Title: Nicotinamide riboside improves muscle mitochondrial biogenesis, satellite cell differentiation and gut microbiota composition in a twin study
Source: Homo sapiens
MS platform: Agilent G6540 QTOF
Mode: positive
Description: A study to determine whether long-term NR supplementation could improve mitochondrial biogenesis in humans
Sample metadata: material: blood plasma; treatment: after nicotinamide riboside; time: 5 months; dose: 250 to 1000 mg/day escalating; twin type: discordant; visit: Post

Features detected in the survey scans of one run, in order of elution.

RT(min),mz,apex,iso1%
1.58,312.156,5.0e2,-
1.58,334.307,4.4e2,-
1.58,369.348,4.4e2,-
1.59,439.382,1.6e3,-
1.59,266.222,9.8e2,-
1.59,168.121,7.0e2,-
1.59,628.494,5.2e2,-
1.59,344.230,4.7e2,-
1.60,464.284,1.1e3,-
1.60,585.478,5.5e2,-
1.60,234.096,4.7e2,-
1.60,596.265,4.4e2,-
1.60,186.124,4.0e2,-
1.61,243.287,9.6e2,-
1.61,312.159,6.0e2,-
1.61,300.203,5.5e2,-
1.62,156.115,4.4e2,-
1.62,453.784,4.2e2,-
1.63,585.230,1.2e3,57
1.63,336.319,9.2e2,-
1.63,279.133,8.3e2,-
1.63,466.293,7.4e2,-
1.63,540.367,5.6e2,-
1.64,60.055,8.3e2,-
1.64,454.333,7.1e2,-
1.64,333.108,4.3e2,-
1.65,346.131,6.0e2,-
1.65,146.027,4.6e2,-
1.65,174.955,4.3e2,-
1.65,566.574,4.1e2,-
1.66,614.484,1.8e3,-
1.66,244.192,9.8e2,-
1.66,351.334,4.8e2,-
1.66,454.376,4.1e2,-
1.66,440.359,4.1e2,-
1.67,466.327,1.1e3,-
1.68,759.574,9.6e2,-
1.68,688.518,5.1e2,-
1.68,498.400,4.7e2,-
1.68,127.085,4.4e2,-
1.68,426.367,4.3e2,-
1.68,157.171,4.2e2,-
1.68,193.143,4.1e2,-
1.68,256.263,4.1e2,-
1.69,466.331,1.4e3,43
1.69,182.986,1.3e3,-
1.69,336.314,1.2e3,-
1.69,541.451,7.7e2,-
1.69,309.296,5.6e2,-
1.69,352.322,4.5e2,-
1.69,79.990,4.2e2,-
1.70,410.347,5.9e2,-
1.70,777.694,5.1e2,-
1.70,236.939,4.8e2,-
1.70,665.457,4.2e2,-
1.71,302.196,1.3e3,28
1.71,114.090,5.4e2,-
1.71,546.352,5.1e2,-
1.72,245.150,1.4e3,-
1.72,464.313,1.4e3,-
1.72,440.279,1.1e3,-
1.72,132.066,7.6e2,-
1.73,154.073,6.3e2,-
1.73,222.113,5.4e2,-
1.73,119.087,4.7e2,-
1.73,548.276,4.3e2,-
1.73,364.144,4.0e2,-
1.74,172.956,1.2e3,-
1.74,485.357,1.0e3,-
1.74,239.150,1.0e3,-
1.74,162.127,6.1e2,-
1.74,428.383,6.1e2,-
1.74,484.405,4.0e2,-
1.74,197.127,3.9e2,-
1.75,340.349,6.5e2,-
1.75,364.140,5.0e2,-
1.75,392.286,4.5e2,-
1.76,534.318,8.1e2,-
1.76,381.341,7.4e2,-
1.76,131.929,4.8e2,-
1.76,156.113,4.7e2,-
1.77,155.128,5.0e2,-
1.78,504.307,7.2e2,-
1.78,279.167,5.7e2,-
1.78,174.953,5.2e2,-
1.78,220.120,4.1e2,-
1.79,438.298,2.0e3,-
1.79,243.288,9.2e2,-
1.79,256.174,5.3e2,-
1.80,512.335,1.7e3,43
1.80,482.323,1.5e3,-
1.80,494.810,7.6e2,-
1.80,218.075,5.2e2,-
1.80,672.526,5.1e2,-
1.81,288.290,1.9e3,-
1.81,226.178,8.1e2,-
1.81,195.185,4.9e2,-
1.81,454.377,4.3e2,-
1.82,480.308,2.1e3,27
1.82,129.102,9.7e2,-
